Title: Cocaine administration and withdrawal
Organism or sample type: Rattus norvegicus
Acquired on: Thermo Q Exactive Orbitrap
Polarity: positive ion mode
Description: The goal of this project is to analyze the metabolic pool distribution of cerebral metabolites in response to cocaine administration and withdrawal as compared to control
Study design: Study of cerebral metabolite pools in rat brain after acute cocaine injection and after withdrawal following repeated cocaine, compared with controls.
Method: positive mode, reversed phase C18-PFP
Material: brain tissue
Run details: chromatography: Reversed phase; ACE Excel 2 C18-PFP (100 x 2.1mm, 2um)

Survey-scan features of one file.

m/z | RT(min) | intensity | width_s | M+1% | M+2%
549.0 | 1.97 | 3.5e4 | 2 | 32 | -
347.6 | 1.97 | 3.4e4 | 4 | 28 | -
542.2 | 1.97 | 3.2e4 | 2 | 31 | -
382.2 | 1.97 | 1.3e5 | 2 | 28 | -
343.2 | 1.97 | 1.1e5 | 2 | - | -
195.1 | 1.97 | 8.6e4 | 9 | - | -
787.7 | 1.97 | 8.5e4 | 1 | - | -
223.2 | 1.97 | 7.6e4 | 2 | - | -
226.2 | 1.97 | 4.9e4 | 2 | - | -
463.9 | 1.97 | 4.0e4 | 2 | 25 | 19
449.1 | 1.97 | 3.9e4 | 3 | - | -
536.1 | 1.97 | 3.1e4 | 4 | - | -
212.1 | 1.98 | 1.1e5 | 5 | - | -
189.2 | 1.98 | 9.6e4 | 2 | - | -
501.2 | 1.98 | 5.7e4 | 2 | 24 | -
217.1 | 1.98 | 4.0e4 | 20 | - | -
463.6 | 1.98 | 3.5e4 | 2 | 29 | 22
219.1 | 1.99 | 3.6e4 | 3 | - | -
351.4 | 1.99 | 3.3e4 | 3 | - | -
467.5 | 1.99 | 3.3e4 | 1 | - | -
499.2 | 1.99 | 3.0e4 | 2 | 44 | -
264.0 | 1.99 | 2.9e4 | 3 | - | -
246.2 | 1.99 | 3.2e4 | 2 | - | -
95.1 | 1.99 | 2.8e4 | 3 | - | -
249.2 | 2.00 | 9.3e4 | 9 | 29 | -
164.9 | 2.00 | 5.4e4 | 2 | - | -
445.7 | 2.00 | 4.4e4 | 3 | - | -
234.1 | 2.00 | 4.3e4 | 5 | - | -
341.8 | 2.00 | 3.4e4 | 1 | - | -
451.3 | 2.00 | 3.4e4 | 3 | - | -
524.7 | 2.01 | 3.7e4 | 3 | 37 | -
260.1 | 2.01 | 3.4e4 | 2 | - | -
532.3 | 2.01 | 3.3e4 | 2 | 36 | -
601.9 | 2.02 | 6.4e4 | 4 | - | -
593.8 | 2.03 | 9.7e4 | 2 | 30 | -
601.5 | 2.03 | 6.4e4 | 3 | 42 | -
242.2 | 2.03 | 6.0e4 | 2 | 19 | -
492.1 | 2.03 | 5.3e4 | 2 | 38 | -
319.1 | 2.03 | 4.2e4 | 2 | - | -
361.3 | 2.03 | 3.8e4 | 2 | - | -
238.1 | 2.03 | 3.1e4 | 3 | - | -
438.1 | 2.04 | 3.4e4 | 3 | - | -
382.0 | 2.04 | 8.9e4 | 2 | 29 | -
519.9 | 2.04 | 8.4e4 | 2 | 27 | 12
95.5 | 2.04 | 8.1e4 | 4 | - | -
184.1 | 2.05 | 5.6e4 | 2 | - | -
731.7 | 2.05 | 3.5e4 | 2 | - | -
475.1 | 2.05 | 3.0e4 | 8 | - | -
257.1 | 2.06 | 8.7e4 | 2 | - | -
714.3 | 2.06 | 6.9e4 | 2 | - | -
380.2 | 2.06 | 5.4e4 | 2 | - | -
698.9 | 2.06 | 4.0e4 | 3 | - | -
203.1 | 2.06 | 4.0e4 | 2 | - | -
768.0 | 2.06 | 3.8e4 | 1 | - | -
578.5 | 2.07 | 6.9e4 | 2 | - | -
546.0 | 2.07 | 4.1e4 | 3 | 21 | 17
201.0 | 2.07 | 6.6e4 | 2 | - | -
428.0 | 2.07 | 6.3e4 | 2 | - | -
264.0 | 2.07 | 4.2e4 | 2 | - | -
172.1 | 2.07 | 4.0e4 | 4 | - | -
420.0 | 2.08 | 1.3e5 | 2 | 6 | -
170.1 | 2.08 | 6.1e4 | 3 | - | -
666.0 | 2.08 | 6.0e4 | 3 | - | -
232.1 | 2.08 | 4.9e4 | 2 | - | -
155.1 | 2.08 | 4.7e4 | 9 | - | -
629.1 | 2.08 | 4.1e4 | 3 | - | -
204.2 | 2.08 | 3.9e4 | 14 | - | -
231.1 | 2.08 | 3.6e4 | 2 | - | -
315.2 | 2.08 | 3.6e4 | 2 | - | -
233.2 | 2.08 | 3.2e4 | 2 | - | -
351.3 | 2.08 | 3.1e4 | 2 | - | -
418.0 | 2.09 | 1.0e5 | 3 | - | -
229.1 | 2.09 | 9.3e4 | 2 | - | -
447.8 | 2.09 | 5.6e4 | 2 | - | -
598.1 | 2.09 | 5.0e4 | 3 | - | -
293.3 | 2.09 | 4.8e4 | 2 | - | -
228.2 | 2.09 | 3.9e4 | 8 | - | -
230.0 | 2.09 | 2.8e4 | 3 | - | -
627.4 | 2.09 | 4.8e4 | 3 | - | -
429.1 | 2.09 | 4.3e4 | 2 | 30 | 25
457.6 | 2.09 | 3.0e4 | 3 | - | -
329.5 | 2.10 | 3.8e4 | 3 | - | -
152.2 | 2.11 | 4.4e4 | 19 | - | -
261.1 | 2.11 | 3.9e4 | 2 | - | -
591.0 | 2.11 | 3.4e4 | 3 | - | -
509.8 | 2.11 | 6.1e4 | 5 | - | -
389.1 | 2.12 | 9.8e4 | 2 | 42 | -
238.2 | 2.12 | 9.3e4 | 2 | - | -
509.6 | 2.12 | 7.3e4 | 2 | 48 | -
237.2 | 2.12 | 3.7e4 | 2 | - | -
645.6 | 2.12 | 3.1e4 | 2 | 56 | 18
471.2 | 2.13 | 5.0e4 | 2 | - | -
527.7 | 2.13 | 3.4e4 | 2 | 50 | -
937.2 | 2.13 | 2.9e4 | 4 | - | -
375.1 | 2.14 | 6.6e4 | 3 | - | -
240.1 | 2.14 | 7.6e4 | 2 | 21 | -
257.0 | 2.14 | 4.9e4 | 2 | 29 | -
255.0 | 2.14 | 4.7e4 | 2 | - | -
367.3 | 2.14 | 4.6e4 | 3 | - | -
519.9 | 2.14 | 4.5e4 | 2 | - | -
295.1 | 2.14 | 4.3e4 | 2 | - | -
374.2 | 2.14 | 3.5e4 | 3 | - | -
162.1 | 2.15 | 1.4e5 | 2 | - | -
423.3 | 2.15 | 4.1e4 | 3 | - | -
280.0 | 2.15 | 3.4e4 | 4 | - | -
393.2 | 2.16 | 3.4e4 | 2 | 39 | -
316.1 | 2.16 | 1.1e5 | 2 | 24 | -
259.0 | 2.16 | 4.0e4 | 4 | 30 | -
445.9 | 2.17 | 3.0e4 | 3 | - | -
251.2 | 2.18 | 5.3e4 | 2 | - | -
261.2 | 2.18 | 3.2e4 | 6 | - | -
218.1 | 2.18 | 3.1e4 | 3 | - | -
500.1 | 2.18 | 3.5e4 | 3 | - | -
416.1 | 2.19 | 7.9e4 | 2 | - | -
253.2 | 2.19 | 3.3e4 | 2 | - | -
300.2 | 2.20 | 6.8e4 | 3 | - | -
304.1 | 2.20 | 6.5e4 | 2 | - | -
651.9 | 2.20 | 2.9e4 | 2 | 38 | -
255.4 | 2.20 | 2.8e4 | 4 | - | -
301.3 | 2.20 | 5.1e4 | 3 | - | -
743.6 | 2.20 | 3.5e4 | 3 | - | -
213.1 | 2.21 | 9.3e4 | 2 | - | -
192.2 | 2.21 | 6.4e4 | 2 | - | -
193.3 | 2.21 | 5.1e4 | 2 | - | -
436.0 | 2.21 | 5.0e4 | 3 | 35 | -
377.7 | 2.21 | 4.6e4 | 1 | 34 | -
270.1 | 2.21 | 3.1e4 | 1 | - | -
403.0 | 2.22 | 4.7e4 | 2 | - | -
83.0 | 2.22 | 4.5e4 | 3 | - | -
413.1 | 2.22 | 1.1e5 | 2 | - | -
397.9 | 2.22 | 7.8e4 | 1 | - | -
819.0 | 2.23 | 5.6e4 | 2 | - | -
317.8 | 2.23 | 5.2e4 | 2 | - | -
869.9 | 2.23 | 5.1e4 | 2 | - | -
920.5 | 2.23 | 4.5e4 | 2 | - | -
914.7 | 2.23 | 4.2e4 | 1 | - | -
321.8 | 2.23 | 3.5e4 | 2 | - | -
950.5 | 2.23 | 3.1e4 | 1 | - | -
579.7 | 2.23 | 3.0e4 | 3 | - | -
223.1 | 2.24 | 9.6e4 | 2 | - | -
431.0 | 2.24 | 9.6e4 | 2 | 28 | 9
281.1 | 2.24 | 8.4e4 | 2 | 14 | -
354.2 | 2.24 | 7.7e4 | 3 | - | -
264.8 | 2.24 | 7.7e4 | 2 | - | -
918.4 | 2.24 | 4.3e4 | 2 | 35 | -
715.5 | 2.24 | 3.1e4 | 3 | - | -
117.1 | 2.24 | 7.0e4 | 3 | - | -
443.2 | 2.24 | 3.8e4 | 4 | - | -
666.0 | 2.24 | 3.2e4 | 2 | - | -
349.1 | 2.24 | 2.9e4 | 3 | - | -
313.1 | 2.24 | 2.9e4 | 3 | - | -
350.8 | 2.25 | 4.5e4 | 3 | - | -
239.2 | 2.25 | 3.6e4 | 2 | - | -
525.9 | 2.25 | 2.8e4 | 2 | - | -
298.1 | 2.25 | 2.8e4 | 2 | - | -
164.1 | 2.26 | 8.2e4 | 2 | - | -
147.1 | 2.26 | 6.6e4 | 2 | - | -
456.5 | 2.26 | 5.9e4 | 2 | - | -
457.4 | 2.26 | 7.8e4 | 2 | 21 | -
295.1 | 2.28 | 3.5e4 | 3 | - | -
494.8 | 2.28 | 7.5e4 | 2 | 14 | 14
464.6 | 2.29 | 7.2e4 | 3 | 19 | -
696.6 | 2.29 | 4.8e4 | 3 | - | -
95.0 | 2.29 | 4.2e4 | 6 | - | -
234.0 | 2.29 | 3.0e4 | 19 | - | -
301.3 | 2.30 | 1.1e5 | 2 | 24 | -
650.9 | 2.30 | 3.4e4 | 2 | - | -
367.9 | 2.31 | 1.3e5 | 3 | - | -
764.5 | 2.31 | 5.3e4 | 2 | - | -
133.2 | 2.31 | 3.9e4 | 20 | - | -
482.0 | 2.32 | 9.0e4 | 2 | - | -
324.2 | 2.32 | 3.1e4 | 2 | - | -
300.3 | 2.34 | 9.4e4 | 2 | - | -
582.4 | 2.34 | 4.6e4 | 2 | 55 | -
253.3 | 2.34 | 3.5e4 | 4 | - | -
222.1 | 2.35 | 5.5e4 | 2 | - | -
364.2 | 2.35 | 4.0e4 | 2 | 23 | 16
476.4 | 2.35 | 3.7e4 | 2 | - | -
206.1 | 2.35 | 5.8e4 | 3 | - | -
460.2 | 2.35 | 4.6e4 | 2 | - | -
221.2 | 2.35 | 3.0e4 | 10 | - | -
356.1 | 2.36 | 3.5e4 | 3 | - | -
243.0 | 2.36 | 3.0e4 | 2 | - | -
306.3 | 2.37 | 5.9e4 | 2 | 30 | 13
226.1 | 2.37 | 3.2e4 | 4 | - | -
148.1 | 2.37 | 3.2e4 | 13 | - | -
176.1 | 2.38 | 5.4e4 | 2 | - | -
567.5 | 2.38 | 4.1e4 | 3 | 41 | -
295.2 | 2.38 | 3.9e4 | 3 | - | -
92.5 | 2.38 | 3.5e4 | 5 | - | -
172.1 | 2.38 | 6.5e4 | 2 | - | -
159.1 | 2.38 | 5.3e4 | 2 | - | -
137.2 | 2.38 | 4.8e4 | 2 | - | -
488.0 | 2.38 | 3.7e4 | 2 | 38 | -
213.9 | 2.38 | 3.5e4 | 2 | - | -
426.2 | 2.38 | 3.1e4 | 4 | - | -
216.1 | 2.38 | 3.0e4 | 12 | - | -
104.3 | 2.39 | 3.6e4 | 28 | - | -
397.8 | 2.39 | 3.3e4 | 2 | - | -
469.2 | 2.39 | 3.0e4 | 2 | - | -
440.8 | 2.40 | 4.8e4 | 2 | 37 | -
144.2 | 2.40 | 4.2e4 | 4 | - | -
231.1 | 2.40 | 3.0e4 | 5 | - | -
123.1 | 2.40 | 2.9e4 | 20 | - | -
146.2 | 2.40 | 9.0e4 | 2 | - | -
145.2 | 2.40 | 8.9e4 | 19 | - | -
162.1 | 2.40 | 3.5e4 | 18 | - | -
292.4 | 2.40 | 3.4e4 | 2 | - | -
87.2 | 2.42 | 6.7e4 | 19 | - | -
814.2 | 2.42 | 5.7e4 | 2 | 12 | -
698.1 | 2.42 | 4.1e4 | 2 | - | -
704.1 | 2.42 | 3.7e4 | 3 | - | -
977.0 | 2.43 | 2.9e4 | 3 | 37 | -
395.4 | 2.44 | 6.0e4 | 3 | 14 | -
527.0 | 2.44 | 4.1e4 | 3 | - | -
267.1 | 2.45 | 8.1e4 | 2 | 23 | -
610.6 | 2.45 | 3.7e4 | 5 | - | -
375.1 | 2.46 | 1.1e5 | 2 | - | -
413.1 | 2.46 | 1.1e5 | 2 | 27 | 11
813.8 | 2.46 | 5.7e4 | 2 | 20 | -
976.1 | 2.46 | 3.4e4 | 2 | - | -
841.8 | 2.46 | 3.0e4 | 3 | - | -
356.2 | 2.46 | 2.8e4 | 4 | - | -
813.1 | 2.46 | 1.3e5 | 2 | - | -
650.8 | 2.46 | 5.3e4 | 2 | - | -
305.2 | 2.46 | 4.5e4 | 2 | 28 | -
283.2 | 2.46 | 4.5e4 | 2 | - | -
240.3 | 2.47 | 3.5e4 | 2 | - | -
642.8 | 2.47 | 3.3e4 | 4 | - | -
651.4 | 2.48 | 9.9e4 | 2 | - | -
314.1 | 2.48 | 6.8e4 | 2 | - | -
237.1 | 2.48 | 6.4e4 | 2 | - | -
643.3 | 2.48 | 5.0e4 | 3 | - | -
577.0 | 2.48 | 4.7e4 | 2 | 24 | -
253.9 | 2.48 | 3.8e4 | 2 | - | -
482.5 | 2.48 | 3.3e4 | 2 | - | -
261.2 | 2.48 | 1.1e5 | 2 | - | -
210.0 | 2.48 | 7.6e4 | 4 | - | -
495.0 | 2.48 | 5.6e4 | 3 | 16 | -
426.0 | 2.48 | 4.5e4 | 2 | - | -
651.9 | 2.48 | 4.1e4 | 4 | - | -
576.7 | 2.48 | 3.9e4 | 2 | - | -
361.0 | 2.49 | 9.7e4 | 3 | - | -
195.1 | 2.49 | 6.4e4 | 19 | - | -
761.5 | 2.49 | 5.9e4 | 2 | - | -
457.5 | 2.49 | 4.2e4 | 2 | - | -
571.4 | 2.50 | 9.8e4 | 3 | 49 | -
360.0 | 2.50 | 8.4e4 | 2 | - | -
440.1 | 2.50 | 5.3e4 | 2 | - | -
213.0 | 2.50 | 4.0e4 | 3 | - | -
218.1 | 2.50 | 5.1e4 | 3 | - | -
438.2 | 2.50 | 3.6e4 | 3 | - | -
307.1 | 2.51 | 4.3e4 | 2 | 20 | -
366.6 | 2.51 | 3.3e4 | 2 | - | -
469.4 | 2.52 | 5.6e4 | 2 | - | -
398.2 | 2.52 | 4.2e4 | 4 | - | -
470.2 | 2.52 | 3.5e4 | 3 | - | -
983.4 | 2.52 | 2.8e4 | 4 | - | -
105.1 | 2.53 | 4.6e4 | 74 | - | -
486.2 | 2.53 | 3.3e4 | 2 | - | -
199.1 | 2.54 | 6.6e4 | 2 | - | -
179.2 | 2.54 | 5.0e4 | 2 | - | -
797.3 | 2.54 | 4.4e4 | 2 | - | -
305.2 | 2.54 | 3.0e4 | 2 | - | -
402.5 | 2.55 | 1.2e5 | 3 | - | -
213.9 | 2.55 | 6.4e4 | 2 | - | -
330.1 | 2.55 | 3.4e4 | 5 | - | -
143.2 | 2.55 | 2.8e4 | 29 | - | -
736.5 | 2.55 | 6.3e4 | 4 | - | -
300.1 | 2.55 | 5.9e4 | 5 | - | -
301.0 | 2.55 | 3.9e4 | 2 | - | -
593.3 | 2.56 | 1.1e5 | 3 | - | -
365.9 | 2.56 | 9.6e4 | 2 | - | -
439.8 | 2.56 | 8.1e4 | 2 | - | -
249.2 | 2.56 | 7.4e4 | 3 | - | -
390.1 | 2.56 | 6.9e4 | 4 | - | -
192.2 | 2.56 | 6.5e4 | 2 | - | -
571.9 | 2.56 | 6.0e4 | 3 | - | -
349.2 | 2.56 | 5.4e4 | 2 | - | -
662.8 | 2.56 | 4.0e4 | 2 | 30 | -
454.8 | 2.56 | 3.4e4 | 2 | - | -
433.1 | 2.57 | 1.2e5 | 2 | 33 | 28
363.3 | 2.57 | 1.2e5 | 2 | - | -
557.7 | 2.57 | 9.4e4 | 3 | - | -
445.8 | 2.57 | 8.0e4 | 2 | - | -
558.8 | 2.57 | 7.5e4 | 2 | 37 | -
630.7 | 2.57 | 7.4e4 | 2 | - | -
453.1 | 2.57 | 7.0e4 | 3 | - | -
362.3 | 2.57 | 6.7e4 | 2 | - | -
648.2 | 2.57 | 6.4e4 | 3 | 53 | -
451.1 | 2.57 | 6.0e4 | 4 | - | -
381.1 | 2.57 | 4.6e4 | 2 | - | -
389.1 | 2.57 | 4.2e4 | 2 | - | -
229.2 | 2.57 | 3.5e4 | 3 | - | -
636.0 | 2.57 | 3.5e4 | 3 | - | -
637.1 | 2.57 | 3.4e4 | 3 | - | -
613.2 | 2.57 | 3.2e4 | 3 | - | -
618.1 | 2.57 | 3.0e4 | 3 | - | -
151.2 | 2.58 | 1.2e5 | 3 | - | -
356.9 | 2.58 | 7.8e4 | 3 | - | -
355.8 | 2.58 | 7.6e4 | 3 | - | -
645.6 | 2.58 | 4.4e4 | 3 | - | -
570.8 | 2.58 | 3.7e4 | 3 | - | -
190.2 | 2.58 | 3.0e4 | 3 | - | -
724.8 | 2.58 | 2.9e4 | 3 | - | -
675.8 | 2.58 | 2.9e4 | 6 | - | -
564.0 | 2.58 | 2.9e4 | 3 | - | -
350.3 | 2.58 | 2.8e4 | 3 | - | -
374.9 | 2.58 | 1.3e5 | 2 | - | -
573.9 | 2.58 | 1.2e5 | 2 | - | -
574.8 | 2.58 | 8.1e4 | 3 | - | -
575.9 | 2.58 | 6.0e4 | 2 | - | -
374.0 | 2.58 | 5.9e4 | 2 | - | -
596.8 | 2.58 | 4.7e4 | 3 | - | -
601.4 | 2.58 | 3.8e4 | 2 | - | -
585.0 | 2.58 | 3.8e4 | 4 | - | -
587.0 | 2.58 | 3.5e4 | 5 | - | -
669.3 | 2.58 | 3.2e4 | 2 | - | -
588.1 | 2.58 | 3.1e4 | 4 | - | -
564.8 | 2.58 | 2.8e4 | 3 | - | -
444.7 | 2.59 | 1.1e5 | 4 | - | -
443.9 | 2.59 | 6.8e4 | 2 | - | -
590.2 | 2.59 | 6.2e4 | 3 | - | -
602.7 | 2.59 | 5.0e4 | 4 | 59 | -
725.6 | 2.59 | 4.1e4 | 3 | - | -
589.0 | 2.59 | 3.9e4 | 3 | - | -
560.9 | 2.59 | 3.2e4 | 3 | - | -
777.1 | 2.59 | 3.0e4 | 5 | - | -
696.3 | 2.59 | 2.8e4 | 4 | 51 | -
576.9 | 2.60 | 1.1e5 | 2 | 34 | 17
614.8 | 2.60 | 6.7e4 | 2 | - | -
110.2 | 2.60 | 6.2e4 | 3 | - | -
245.0 | 2.60 | 5.3e4 | 2 | - | -
778.6 | 2.60 | 4.4e4 | 3 | - | -
604.9 | 2.60 | 4.1e4 | 3 | - | -
95.2 | 2.60 | 3.5e4 | 3 | - | -
854.4 | 2.60 | 2.8e4 | 3 | - | -
244.1 | 2.60 | 2.8e4 | 5 | - | -
653.1 | 2.60 | 9.6e4 | 2 | - | -
584.5 | 2.60 | 9.3e4 | 4 | 39 | -
367.0 | 2.60 | 7.5e4 | 3 | - | -
652.3 | 2.60 | 6.3e4 | 3 | - | -
302.0 | 2.60 | 6.1e4 | 3 | - | -
217.1 | 2.60 | 6.0e4 | 3 | - | -
401.0 | 2.60 | 6.0e4 | 3 | - | -
542.1 | 2.60 | 5.9e4 | 2 | - | -
908.5 | 2.60 | 4.3e4 | 3 | - | -
657.6 | 2.60 | 3.9e4 | 3 | - | -
541.2 | 2.60 | 3.6e4 | 3 | - | -
712.6 | 2.60 | 3.5e4 | 3 | - | -
602.2 | 2.60 | 3.3e4 | 3 | - | -
658.4 | 2.60 | 3.3e4 | 4 | - | -
291.3 | 2.60 | 3.2e4 | 1 | - | -
701.7 | 2.60 | 3.0e4 | 3 | - | -
612.0 | 2.61 | 7.6e4 | 3 | 40 | -
399.0 | 2.61 | 6.2e4 | 6 | - | -
316.0 | 2.61 | 5.7e4 | 3 | 30 | -
393.2 | 2.61 | 5.7e4 | 3 | - | -
319.0 | 2.61 | 5.5e4 | 3 | - | -
481.1 | 2.61 | 4.5e4 | 5 | - | -
206.2 | 2.61 | 3.7e4 | 9 | - | -
400.3 | 2.61 | 3.3e4 | 4 | - | -
601.8 | 2.61 | 3.2e4 | 6 | - | -
703.0 | 2.61 | 2.8e4 | 2 | - | -
523.9 | 2.62 | 1.2e5 | 3 | - | -
711.0 | 2.62 | 9.2e4 | 2 | - | -
755.8 | 2.62 | 7.7e4 | 2 | 32 | -
947.6 | 2.62 | 7.4e4 | 3 | 36 | -
194.2 | 2.62 | 4.5e4 | 4 | - | -
318.2 | 2.62 | 3.9e4 | 2 | - | -
610.0 | 2.62 | 3.1e4 | 2 | - | -
599.6 | 2.62 | 1.2e5 | 2 | - | -
195.1 | 2.62 | 8.0e4 | 6 | - | -
763.9 | 2.62 | 6.4e4 | 2 | - | -
911.2 | 2.62 | 3.1e4 | 2 | - | -
740.5 | 2.62 | 3.1e4 | 2 | - | -
453.8 | 2.63 | 1.2e5 | 2 | - | -
610.8 | 2.63 | 5.3e4 | 3 | - | -
158.2 | 2.63 | 4.7e4 | 2 | - | -
763.0 | 2.63 | 4.4e4 | 2 | - | -
884.1 | 2.63 | 3.6e4 | 3 | - | -
830.3 | 2.63 | 3.4e4 | 3 | - | -
755.4 | 2.64 | 1.2e5 | 1 | - | -
311.3 | 2.64 | 7.1e4 | 2 | - | -
717.5 | 2.64 | 7.0e4 | 3 | - | -
711.9 | 2.64 | 6.7e4 | 5 | - | -
663.5 | 2.64 | 5.6e4 | 2 | - | -
312.3 | 2.64 | 4.9e4 | 3 | - | -
413.3 | 2.64 | 3.9e4 | 3 | - | -
333.2 | 2.64 | 3.1e4 | 4 | - | -
583.7 | 2.64 | 2.8e4 | 5 | - | -
205.0 | 2.65 | 5.6e4 | 4 | - | -
514.8 | 2.65 | 4.2e4 | 2 | 41 | -
955.9 | 2.65 | 2.9e4 | 4 | 83 | -
568.8 | 2.65 | 1.2e5 | 2 | - | -
720.4 | 2.65 | 9.2e4 | 3 | 36 | -
569.8 | 2.65 | 7.5e4 | 3 | - | -
691.0 | 2.65 | 4.3e4 | 3 | - | -
966.5 | 2.65 | 3.2e4 | 2 | - | -
725.2 | 2.66 | 1.2e5 | 2 | - | -
